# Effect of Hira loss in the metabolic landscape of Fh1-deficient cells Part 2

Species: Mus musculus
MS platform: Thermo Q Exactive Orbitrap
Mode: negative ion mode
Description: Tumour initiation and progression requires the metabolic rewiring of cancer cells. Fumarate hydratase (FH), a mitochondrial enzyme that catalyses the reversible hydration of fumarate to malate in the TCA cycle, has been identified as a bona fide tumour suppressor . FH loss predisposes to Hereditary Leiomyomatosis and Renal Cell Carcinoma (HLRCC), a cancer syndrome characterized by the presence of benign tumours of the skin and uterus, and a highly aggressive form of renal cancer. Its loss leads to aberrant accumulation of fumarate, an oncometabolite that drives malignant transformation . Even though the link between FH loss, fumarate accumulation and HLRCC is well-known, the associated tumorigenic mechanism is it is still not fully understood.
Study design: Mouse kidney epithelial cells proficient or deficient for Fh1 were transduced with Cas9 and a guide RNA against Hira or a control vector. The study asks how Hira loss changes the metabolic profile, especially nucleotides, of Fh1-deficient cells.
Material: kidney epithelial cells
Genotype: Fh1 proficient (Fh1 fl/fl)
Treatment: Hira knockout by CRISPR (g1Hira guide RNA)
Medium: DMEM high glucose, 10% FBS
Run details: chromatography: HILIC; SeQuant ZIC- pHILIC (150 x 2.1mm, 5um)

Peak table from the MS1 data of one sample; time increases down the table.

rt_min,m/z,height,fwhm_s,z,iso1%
1.33,309.172,4.4e5,14,-,-
1.33,509.289,4.2e5,15,1,26
1.33,241.218,3.9e5,13,-,-
1.33,808.601,2.0e5,16,-,-
1.33,299.260,1.9e5,14,-,-
1.33,358.224,1.9e5,11,-,-
1.33,312.076,1.3e5,8,-,-
1.33,247.170,1.1e5,14,-,-
1.33,417.359,9.9e4,10,-,-
1.33,755.581,9.8e4,12,-,-
1.33,264.161,9.3e4,10,-,-
1.33,359.281,8.1e4,9,-,-
1.35,389.328,3.9e5,18,1,27
1.35,239.129,2.6e5,15,-,-
1.35,344.245,2.3e5,13,-,-
1.35,315.254,1.8e5,11,-,-
1.35,269.213,1.8e5,11,-,-
1.35,349.145,1.8e5,10,-,-
1.35,209.086,1.6e5,8,-,-
1.35,236.106,1.5e5,13,-,-
1.35,200.174,1.5e5,10,-,-
1.35,225.186,1.1e5,15,-,-
1.35,275.166,1.1e5,9,-,-
1.35,183.139,9.9e4,13,-,-
1.35,291.161,9.9e4,6,-,-
1.35,873.673,9.0e4,9,-,-
1.35,356.208,8.9e4,5,-,-
1.35,195.139,7.9e4,9,-,-
1.35,257.176,7.8e4,8,-,-
1.37,621.306,7.4e5,15,1,31
1.37,343.171,6.9e5,16,1,33
1.37,341.307,6.6e5,18,1,23
1.37,239.060,5.3e5,19,-,-
1.37,244.138,4.5e5,9,1,24
1.37,365.140,3.5e5,9,-,-
1.37,271.228,2.1e5,13,-,-
1.37,357.150,1.7e5,11,-,-
1.37,415.344,1.6e5,18,-,-
1.37,135.066,1.5e5,5,-,-
1.37,267.233,1.2e5,18,-,-
1.37,779.529,1.2e5,20,-,-
1.37,736.532,1.2e5,21,-,-
1.37,313.239,1.2e5,11,-,-
1.37,231.176,1.1e5,9,-,-
1.37,258.153,1.0e5,6,-,-
1.37,197.155,1.0e5,10,-,-
1.37,374.141,8.7e4,10,-,-
1.39,353.049,7.7e5,10,1,20
1.39,597.306,5.1e5,14,1,33
1.39,480.310,2.9e5,14,1,28
1.39,411.240,2.7e5,14,-,-
1.39,269.140,2.6e5,10,-,-
1.39,619.290,2.3e5,11,-,-
1.39,569.274,2.2e5,11,-,-
1.39,221.155,1.9e5,16,-,-
1.39,593.274,1.4e5,10,-,-
1.39,526.295,1.3e5,13,-,-
1.39,595.290,1.2e5,9,-,-
1.39,313.275,1.2e5,14,-,-
1.39,494.253,1.2e5,8,-,-
1.39,427.234,1.0e5,13,-,-
1.39,286.138,9.5e4,15,-,-
1.39,402.135,8.9e4,9,-,-
1.39,311.223,8.6e4,9,-,-
1.39,255.124,7.5e4,13,-,-
1.41,253.145,4.7e5,8,-,-
1.41,599.322,3.7e5,16,1,46
1.41,429.081,3.5e5,14,1,29
1.41,211.134,2.7e5,14,-,-
1.41,762.551,2.1e5,16,-,-
1.41,571.290,2.1e5,10,-,-
1.41,409.224,1.6e5,13,-,-
1.41,213.150,1.5e5,14,-,-
1.41,462.300,1.3e5,11,-,-
1.41,329.234,1.2e5,9,-,-
1.41,93.019,1.1e5,20,-,-
1.41,219.186,1.0e5,10,-,-
1.41,251.129,9.1e4,9,-,-
1.41,279.161,8.9e4,10,-,-
1.43,582.342,8.2e5,14,1,29
1.43,431.221,7.7e5,13,1,28
1.43,500.279,4.1e5,13,-,-
1.43,478.295,3.9e5,14,1,24
1.43,524.279,2.4e5,14,-,-
1.43,522.284,2.2e5,15,-,-
1.43,135.067,1.9e5,8,-,-
1.43,502.295,1.8e5,14,-,-
1.43,173.118,1.4e5,6,-,-
1.43,467.278,1.2e5,11,-,-
1.43,372.161,1.1e5,16,-,-
1.43,262.145,1.1e5,16,-,-
1.43,606.341,9.0e4,8,-,-
1.43,540.332,9.0e4,6,-,-
1.43,373.143,8.8e4,9,-,-
1.43,300.088,8.8e4,6,-,-
1.43,568.363,8.0e4,9,-,-
1.45,458.240,6.1e5,14,1,26
1.45,436.284,3.4e5,14,1,23
1.45,322.166,2.0e5,13,-,-
1.45,450.263,1.7e5,11,-,-
1.45,223.134,1.5e5,32,-,-
1.45,409.236,1.4e5,11,-,-
1.45,359.166,1.2e5,14,-,-
1.45,369.192,7.4e4,5,-,-
1.45,221.082,7.1e4,8,-,-
1.47,584.358,5.3e5,15,1,31
1.47,166.040,2.1e5,10,-,-
1.47,452.279,2.0e5,10,-,-
1.47,464.315,1.8e5,13,-,-
1.47,375.159,1.3e5,8,-,-
1.47,149.009,1.2e5,8,-,-
1.47,402.178,1.0e5,10,-,-
1.47,223.098,9.6e4,5,-,-
1.47,435.252,9.2e4,10,-,-
1.50,554.311,4.7e5,11,1,28
1.50,381.204,3.5e5,15,-,-
1.50,227.990,2.6e5,14,-,-
1.50,242.176,1.6e5,5,-,-
1.50,438.300,1.5e5,9,-,-
1.50,542.347,1.4e5,10,-,-
1.50,211.098,1.3e5,6,-,-
1.50,153.092,1.2e5,20,-,-
1.50,528.294,1.0e5,6,-,-
1.50,201.023,1.0e5,5,-,-
1.50,235.122,9.8e4,16,-,-
1.52,238.109,5.2e5,13,-,-
1.52,285.126,2.1e5,5,-,-
1.52,386.183,1.5e5,13,-,-
1.52,198.077,1.4e5,10,-,-
1.52,225.113,1.4e5,5,-,-
1.52,240.144,1.3e5,14,-,-
1.52,152.072,7.5e4,6,-,-
1.52,193.087,7.2e4,11,-,-
1.52,139.077,7.1e4,24,-,-
1.54,188.075,5.9e5,4,-,-
1.54,182.010,2.9e5,9,-,-
1.54,159.103,1.4e5,9,-,-
1.54,201.113,1.3e5,10,-,-
1.54,239.093,1.2e5,16,-,-
1.54,197.082,9.8e4,8,-,-
1.54,269.103,9.6e4,13,-,-
1.54,167.071,8.9e4,8,-,-
1.54,260.129,7.7e4,9,-,-
1.54,125.061,7.2e4,8,-,-
1.56,160.044,8.1e5,5,-,-
1.56,236.093,7.1e5,4,-,-
1.56,188.093,6.4e5,11,-,-
1.56,172.098,5.0e5,5,-,-
1.56,226.109,3.9e5,6,-,-
1.56,289.093,3.3e5,4,-,-
1.56,170.082,2.7e5,8,-,-
1.56,131.071,2.5e5,8,-,-
1.56,199.098,2.4e5,10,-,-
1.56,227.093,2.3e5,14,-,-
1.56,206.082,2.2e5,4,-,-
1.56,192.067,2.1e5,5,-,-
1.56,243.088,2.0e5,22,-,-
1.56,185.118,2.0e5,14,-,-
1.56,187.097,2.0e5,9,-,-
1.56,111.009,1.9e5,20,-,-
1.56,155.071,1.8e5,48,-,-
1.56,229.108,1.7e5,6,-,-
1.56,158.082,1.6e5,11,-,-
1.56,223.109,1.6e5,6,-,-
1.56,227.129,1.5e5,15,-,-
1.56,245.103,1.5e5,8,-,-
1.56,241.109,1.4e5,14,-,-
1.56,205.108,1.3e5,5,-,-
1.56,211.061,1.3e5,20,-,-
1.56,257.140,1.2e5,15,-,-
1.56,312.146,1.2e5,13,-,-
1.56,185.046,1.1e5,20,-,-
1.56,224.093,1.1e5,6,-,-
1.56,243.124,1.1e5,10,-,-
1.56,215.129,1.1e5,11,-,-
1.56,194.082,1.1e5,10,-,-
1.56,273.135,1.1e5,10,-,-
1.56,257.103,9.9e4,8,-,-
1.56,271.119,8.5e4,8,-,-
1.56,128.072,8.5e4,8,-,-
1.58,579.334,8.5e5,5,1,38
1.58,102.064,5.5e5,74,-,-
1.58,306.077,3.8e5,25,-,-
1.58,156.067,3.8e5,8,-,-
1.58,201.077,3.4e5,27,-,-
1.58,116.929,3.3e5,5,-,-
1.58,153.072,2.9e5,9,-,-
1.58,296.114,2.6e5,8,-,-
1.58,138.086,2.5e5,5,-,-
1.58,215.093,1.9e5,34,-,-
1.58,217.119,1.8e5,6,-,-
1.58,134.895,1.7e5,6,-,-
1.58,142.051,1.7e5,16,-,-
1.58,329.125,1.7e5,19,-,-
1.58,199.061,1.5e5,8,-,-
1.58,143.035,1.4e5,32,-,-
1.58,136.071,1.3e5,5,-,-
1.58,209.082,9.4e4,14,-,-
1.58,207.087,9.4e4,10,-,-
1.60,84.009,6.2e5,71,-,-
